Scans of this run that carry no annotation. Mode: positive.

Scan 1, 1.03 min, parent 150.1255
peak_mz: 64.9181; 91.0573; 104.1232; 106.0633; 109.0269; 116.9278; 119.0751; 120.0819; 121.0047; 122.0996; 134.0965; 135.1038; 136.1064; 150.1240
Abundance: 9; 9; 5; 8; 7; 19; 8; 25; 4; 10; 78; 100; 32; 21

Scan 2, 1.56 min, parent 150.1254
peak_mz: 77.1036; 91.0530; 93.0732; 104.0155; 105.0655; 106.0674; 108.9977; 116.9327; 117.0618; 118.0652; 120.0789; 121.0807; 122.0160; 122.0819; 134.0955; 135.1036; 136.1055; 148.0385; 150.1277
Abundance: 14; 12; 11; 11; 11; 9; 8; 9; 13; 6; 24; 20; 9; 9; 44; 100; 19; 7; 27

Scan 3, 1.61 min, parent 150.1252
peak_mz: 94.0627; 107.0844; 111.8692; 120.0807; 121.0842; 134.0955; 135.1032; 135.1524; 136.1046; 148.1040; 150.1248
Abundance: 14; 10; 11; 36; 12; 100; 94; 4; 23; 8; 60

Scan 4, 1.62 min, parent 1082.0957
peak_mz: 117.0640; 127.0527; 137.0096; 144.0794; 145.0862; 161.1080; 162.1080; 165.0488; 183.0969; 613.8199; 831.3493; 848.7281; 931.6675; 943.9538; 944.0027; 944.9568; 1040.8999; 1040.9448; 1041.9724
Abundance: 8; 15; 13; 100; 21; 57; 17; 13; 8; 5; 7; 8; 7; 10; 8; 6; 6; 11; 11

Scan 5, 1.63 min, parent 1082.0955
peak_mz: 129.0546; 143.0663; 144.0799; 145.0829; 146.0789; 146.1366; 156.0648; 157.0459; 157.0858; 158.0876; 161.1072; 162.1081; 226.9515; 280.9206; 384.8736; 636.7850; 843.8066; 864.0442; 903.7126; 908.3730; 922.0154; 972.4626
Abundance: 14; 12; 100; 17; 12; 10; 12; 15; 11; 10; 86; 18; 9; 6; 4; 8; 11; 8; 6; 11; 8; 5

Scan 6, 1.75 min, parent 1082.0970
peak_mz: 107.9655; 128.0596; 144.0808; 144.1460; 145.0652; 145.0836; 146.1030; 160.0806; 160.0983; 161.1071; 161.1450; 162.1122; 831.4695; 854.6227; 885.8836; 922.0012
Abundance: 13; 8; 75; 9; 12; 40; 9; 7; 12; 100; 9; 19; 12; 7; 7; 5

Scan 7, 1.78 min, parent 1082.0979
peak_mz: 117.0689; 118.8970; 144.0802; 144.1156; 145.0830; 157.0784; 161.1083; 162.1117; 175.0310; 830.8671; 921.9976; 922.9981; 923.6722; 931.0356; 944.0072; 1038.8909; 1058.7349; 1059.9462; 1065.4995
Abundance: 10; 6; 100; 8; 19; 12; 80; 13; 6; 5; 5; 4; 5; 8; 4; 6; 5; 5; 4

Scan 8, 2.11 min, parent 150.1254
peak_mz: 107.0781; 108.0813; 115.0529; 117.0747; 118.0673; 120.0787; 122.0994; 134.0961; 135.1048; 136.1076; 148.1159
Abundance: 14; 10; 8; 10; 12; 16; 10; 100; 68; 16; 7

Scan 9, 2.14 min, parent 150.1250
peak_mz: 93.9758; 94.0627; 104.0520; 105.0614; 106.0653; 107.0699; 108.0792; 115.0572; 120.0796; 121.0900; 134.0970; 135.1043; 136.0677; 136.1064; 150.1276
Abundance: 12; 10; 15; 12; 11; 12; 6; 10; 18; 12; 86; 100; 6; 25; 38

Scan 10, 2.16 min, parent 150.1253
peak_mz: 106.0676; 117.0575; 120.0796; 134.0965; 135.1038; 136.1101; 148.1112; 150.1258
Abundance: 9; 10; 41; 54; 100; 24; 10; 11

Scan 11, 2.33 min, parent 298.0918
peak_mz: 91.0549; 115.9748; 119.0337; 135.0274; 135.0459; 136.0594; 137.0641; 142.0351; 152.0534; 164.9490; 167.9195; 183.0349; 194.0850; 194.8759; 202.9478; 204.9629; 218.8964; 230.8929; 256.8848; 268.8809; 275.1136; 277.0215; 286.8521
Abundance: 12; 23; 35; 14; 20; 100; 21; 11; 14; 12; 11; 8; 19; 16; 13; 10; 15; 10; 13; 14; 9; 15; 16

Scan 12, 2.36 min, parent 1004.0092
peak_mz: 183.0995; 869.8862; 880.9915; 899.8459; 904.7538; 943.9891; 945.0151; 946.0148; 959.9359
Abundance: 16; 5; 9; 9; 10; 100; 43; 12; 12

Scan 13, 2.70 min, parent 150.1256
peak_mz: 73.0637; 91.0511; 92.0595; 106.0645; 115.0530; 120.0795; 134.0956; 135.0297; 135.1042; 136.1062; 150.1267
Abundance: 7; 7; 10; 9; 10; 14; 62; 9; 100; 17; 12

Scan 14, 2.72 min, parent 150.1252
peak_mz: 91.0568; 104.0460; 107.0741; 116.9327; 118.0652; 120.0800; 121.0848; 134.0967; 135.1040; 136.1082; 137.1091; 137.1129; 147.9853; 150.1276
Abundance: 8; 9; 10; 11; 8; 25; 11; 69; 100; 9; 11; 8; 10; 27

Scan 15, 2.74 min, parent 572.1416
peak_mz: 104.0521; 110.0328; 112.0523; 127.0324; 128.9823; 135.0251; 136.0608; 146.0621; 152.0565; 153.0561; 201.0839; 207.0750; 216.0916; 216.9604; 217.0894; 233.1089; 242.0595; 246.1388; 266.1241; 283.1566; 298.1381; 312.8366; 397.0284; 401.9847; 412.1026; 439.8989; 440.8302; 459.2449; 473.2318; 487.5604; 506.8451; 523.8405; 545.2673; 547.4816; 570.1514; 570.3938
Abundance: 15; 8; 10; 15; 8; 14; 24; 14; 100; 11; 9; 17; 11; 6; 7; 9; 8; 12; 11; 6; 13; 12; 9; 14; 15; 7; 6; 13; 7; 15; 15; 7; 7; 16; 7; 9

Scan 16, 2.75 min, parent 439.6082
peak_mz: 104.1171; 119.0381; 129.1070; 130.0445; 131.0792; 136.0612; 141.0526; 144.0679; 184.0673; 197.1301; 201.1206; 202.0049; 216.0893; 219.1557; 226.1158; 240.1282; 263.0585; 266.1631; 273.8872; 274.0354; 278.1092; 299.6726; 323.0669; 332.0633; 346.0081; 349.8820; 354.1760; 355.8859; 362.9298; 375.9887; 378.0174; 385.4010; 408.1851; 410.0367; 411.2426; 421.9987
Abundance: 13; 10; 11; 20; 14; 100; 11; 11; 11; 12; 11; 16; 29; 13; 13; 14; 10; 12; 14; 15; 11; 12; 14; 11; 12; 13; 11; 11; 11; 11; 11; 14; 16; 11; 15; 12

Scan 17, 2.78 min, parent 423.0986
peak_mz: 110.0704; 112.0499; 129.1040; 131.0496; 136.0611; 137.0632; 139.0789; 147.1157; 152.0535; 161.0793; 216.0841; 225.1175; 233.1241; 235.1430; 247.0733; 253.1032; 257.1115; 261.1544; 279.1257; 298.1382; 298.8671; 306.9720; 328.9708; 331.1293; 332.0719; 338.1811; 341.1557; 343.2357; 344.1802; 344.8784; 355.7283; 358.0405; 373.3424; 389.2158; 391.3546; 413.7081
Abundance: 19; 100; 34; 19; 30; 19; 15; 19; 20; 13; 54; 20; 20; 20; 15; 19; 15; 15; 17; 19; 20; 20; 19; 15; 14; 19; 16; 13; 16; 15; 18; 15; 16; 16; 19; 15

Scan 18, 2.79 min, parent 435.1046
peak_mz: 110.0266; 112.0513; 112.0860; 127.0416; 129.0999; 136.0602; 137.0686; 161.0547; 171.0310; 173.0514; 175.1152; 197.9720; 219.0143; 220.9328; 229.0490; 234.1004; 240.1219; 302.8158; 307.9490; 320.8850; 325.9564; 331.2088; 340.7109; 345.0467; 346.0508; 360.2655; 363.8858; 366.9673; 368.1462; 372.9156; 387.8779; 396.1406; 405.4555; 411.8400; 432.2145; 433.2043
Abundance: 13; 16; 16; 10; 13; 100; 16; 10; 14; 10; 11; 13; 13; 15; 12; 10; 10; 13; 11; 13; 11; 12; 12; 11; 11; 10; 11; 14; 11; 10; 10; 12; 13; 12; 13; 12

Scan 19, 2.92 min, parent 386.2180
peak_mz: 106.0511; 110.0788; 111.0540; 123.0802; 129.0547; 129.1057; 133.0598; 139.0555; 145.1089; 182.0832; 184.0002; 196.0670; 202.0664; 203.1295; 211.1404; 214.1265; 219.1529; 230.9899; 243.1414; 246.1203; 252.1260; 253.1699; 269.1717; 281.1711; 297.1804; 299.0909; 301.1457; 305.8121; 309.0608; 322.7882; 323.1351; 331.2345; 335.7154; 345.2186; 349.1121; 382.2626
Abundance: 68; 68; 66; 53; 50; 60; 68; 60; 48; 62; 54; 70; 100; 53; 56; 56; 66; 52; 54; 59; 60; 75; 72; 46; 50; 58; 46; 71; 56; 71; 53; 59; 58; 61; 66; 49

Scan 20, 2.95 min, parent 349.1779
peak_mz: 101.1054; 115.0530; 120.0761; 129.0976; 130.0967; 136.0770; 138.9991; 157.1033; 168.0769; 176.9371; 177.8701; 203.0670; 204.8633; 212.1390; 229.0279; 236.8948; 239.1177; 240.1035; 243.1723; 244.1633; 256.8817; 259.1609; 263.0423; 272.9394; 277.1508; 278.9029; 288.1886; 290.9724; 297.0738; 302.1271; 302.9128; 303.1865; 304.1784; 311.0826; 329.1332; 349.1823
Abundance: 7; 11; 11; 5; 9; 4; 6; 10; 10; 12; 10; 7; 7; 6; 6; 10; 9; 5; 7; 10; 9; 7; 4; 8; 6; 10; 6; 9; 10; 8; 7; 6; 7; 7; 9; 100

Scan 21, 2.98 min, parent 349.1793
peak_mz: 103.0577; 112.0839; 120.0804; 127.0795; 129.9084; 143.1092; 154.0872; 154.9951; 156.0375; 169.1001; 179.0479; 189.0144; 194.0157; 197.0462; 199.8694; 202.0558; 207.1197; 208.9395; 211.1431; 212.1361; 216.0819; 216.9164; 218.0493; 223.1034; 235.1033; 244.9257; 248.1191; 252.9417; 253.1601; 265.1380; 271.9080; 284.0179; 293.1729; 295.1731; 345.2294; 349.1836
Abundance: 10; 9; 10; 9; 9; 10; 9; 9; 9; 9; 11; 8; 7; 7; 9; 10; 7; 8; 6; 8; 9; 8; 10; 8; 6; 10; 10; 7; 8; 14; 8; 7; 9; 9; 12; 100

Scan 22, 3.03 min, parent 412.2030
peak_mz: 98.9864; 109.1141; 125.0024; 137.1003; 138.0644; 148.0603; 148.9382; 152.1417; 169.0638; 176.0275; 183.1103; 184.0722; 185.0760; 186.0737; 197.0992; 207.0795; 229.1724; 230.1466; 258.1111; 260.9741; 261.1028; 268.0689; 269.2302; 274.1769; 276.1775; 283.1364; 286.9128; 287.0544; 295.1593; 300.8829; 313.1885; 339.9765; 341.9830; 346.0174; 356.2274; 391.2086
Abundance: 11; 13; 16; 14; 14; 12; 11; 12; 15; 11; 10; 100; 10; 11; 12; 12; 10; 12; 10; 10; 11; 11; 11; 11; 10; 11; 11; 10; 15; 14; 14; 10; 11; 11; 10; 10

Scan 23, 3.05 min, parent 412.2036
peak_mz: 104.1049; 110.0704; 122.0402; 125.0024; 128.0393; 129.0456; 130.0638; 136.0745; 140.0286; 150.0259; 162.0785; 184.0739; 184.1091; 185.0381; 189.1704; 191.0984; 200.1142; 208.1147; 208.1463; 211.0708; 211.1353; 213.0589; 238.9269; 250.9043; 263.9210; 272.9986; 298.9082; 300.9072; 302.1409; 303.1241; 311.9185; 315.1993; 341.0563; 349.2084; 372.4276; 391.1891
Abundance: 8; 9; 8; 9; 10; 8; 9; 8; 10; 10; 8; 100; 9; 11; 7; 9; 8; 9; 8; 8; 11; 11; 8; 8; 8; 8; 8; 8; 7; 8; 8; 8; 10; 9; 7; 9

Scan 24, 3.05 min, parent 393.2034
peak_mz: 110.0683; 112.0881; 116.0713; 120.0761; 127.0371; 130.0558; 130.8855; 137.0584; 139.0788; 140.0121; 142.0944; 149.0217; 151.0881; 160.0731; 169.1007; 177.1012; 191.0417; 195.1289; 200.0523; 214.9279; 227.0774; 241.0851; 250.9012; 252.9733; 255.1081; 258.0919; 268.1635; 276.9322; 285.0249; 296.1209; 301.2560; 305.1579; 321.8768; 350.1425; 385.2446; 393.2082
Abundance: 9; 11; 10; 11; 8; 9; 10; 8; 10; 10; 13; 18; 7; 10; 9; 8; 7; 8; 7; 8; 8; 10; 12; 8; 9; 11; 10; 10; 8; 8; 8; 8; 7; 14; 8; 100

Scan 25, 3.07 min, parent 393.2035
peak_mz: 107.9675; 120.0830; 126.0250; 129.0681; 132.1018; 135.0019; 144.8859; 156.0996; 157.0184; 159.0900; 168.1026; 173.0251; 183.0672; 194.8870; 202.1632; 206.9564; 217.8670; 218.0551; 219.0465; 220.8765; 225.1800; 231.1149; 233.0449; 235.0849; 239.8721; 255.1334; 279.0490; 281.1841; 281.9622; 290.0665; 328.0832; 332.1365; 336.9340; 341.9461; 368.8987; 393.2065
Abundance: 22; 33; 14; 14; 17; 15; 14; 18; 17; 17; 17; 20; 14; 14; 19; 15; 14; 20; 14; 17; 23; 16; 19; 17; 20; 17; 15; 17; 15; 16; 15; 18; 14; 16; 16; 100

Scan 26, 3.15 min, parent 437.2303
peak_mz: 110.0726; 120.0435; 120.0784; 123.0426; 129.0994; 136.0771; 138.0552; 140.1441; 171.1092; 179.0320; 181.0615; 192.9418; 194.0991; 224.9743; 227.1196; 249.1581; 256.1711; 259.1291; 266.1600; 272.0330; 284.0952; 304.9288; 306.1533; 311.1075; 312.8263; 320.1798; 325.0985; 331.1620; 341.2476; 346.1844; 350.0646; 353.2331; 366.8265; 401.2192; 416.2462; 419.8799
Abundance: 78; 73; 78; 81; 74; 64; 65; 70; 65; 73; 73; 69; 65; 61; 89; 62; 86; 81; 62; 95; 78; 61; 76; 72; 64; 64; 100; 64; 76; 62; 81; 69; 61; 88; 61; 81

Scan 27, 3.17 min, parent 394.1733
peak_mz: 110.0726; 111.0854; 120.0836; 127.0336; 128.0381; 129.0367; 137.0003; 139.0320; 139.0883; 142.9950; 152.8940; 167.0246; 175.1127; 184.0704; 185.0366; 187.1123; 195.1179; 199.0236; 201.0547; 233.0684; 237.1370; 240.9030; 241.0451; 241.1687; 246.0453; 265.1123; 270.0801; 282.0962; 296.9128; 302.1342; 325.1200; 350.1502; 350.2024; 353.2292; 355.0831; 377.1591
Abundance: 17; 22; 15; 100; 38; 16; 16; 17; 18; 16; 22; 16; 16; 18; 31; 17; 18; 19; 15; 15; 17; 18; 20; 20; 16; 20; 18; 17; 16; 20; 16; 16; 18; 19; 17; 17

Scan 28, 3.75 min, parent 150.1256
peak_mz: 94.0641; 107.0731; 115.0552; 116.9284; 118.0609; 120.0812; 122.0986; 134.0950; 135.1034; 136.1066; 150.1265
Abundance: 9; 5; 5; 5; 5; 11; 5; 36; 100; 25; 5

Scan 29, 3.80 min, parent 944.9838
peak_mz: 136.9979; 187.1095; 187.1395; 204.0836; 243.1351; 321.1383; 461.1577; 558.2112; 613.2579; 659.7330; 665.3062; 687.7447; 700.8964; 716.7330; 733.8190; 742.7194; 752.7488; 757.7422; 767.9824; 771.7041; 812.0335; 821.3207; 846.3758; 862.3607; 866.2163; 901.9730; 944.9871
Abundance: 43; 36; 48; 44; 17; 33; 46; 47; 35; 45; 54; 35; 38; 43; 21; 25; 38; 31; 40; 25; 28; 39; 48; 23; 51; 42; 100

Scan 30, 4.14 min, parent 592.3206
peak_mz: 107.9676; 113.0658; 125.0106; 130.0468; 130.1058; 147.0860; 157.1357; 169.0768; 180.0799; 184.0725; 185.0354; 202.0756; 204.1347; 220.0167; 224.0586; 247.0888; 269.1617; 294.0663; 295.1525; 305.1475; 335.8683; 383.1849; 395.4675; 410.8390; 418.1441; 420.5078; 441.0850; 472.7296; 490.8748; 533.2747; 535.2158; 548.2874; 551.7832; 555.1120; 556.3036; 574.3216
Abundance: 12; 12; 11; 11; 11; 12; 11; 15; 12; 100; 12; 16; 15; 10; 11; 11; 12; 10; 14; 15; 11; 12; 17; 10; 10; 12; 11; 15; 14; 17; 14; 12; 16; 11; 14; 10

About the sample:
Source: Acropora yongei
Instrument: maXis
Extract: 70% methanol
Method: C18 UPLC, positive ESI, maXis Q-TOF
Material: coral tissue extract
Data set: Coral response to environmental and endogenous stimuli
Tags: coral, bleaching, growth, ontogeny
Repository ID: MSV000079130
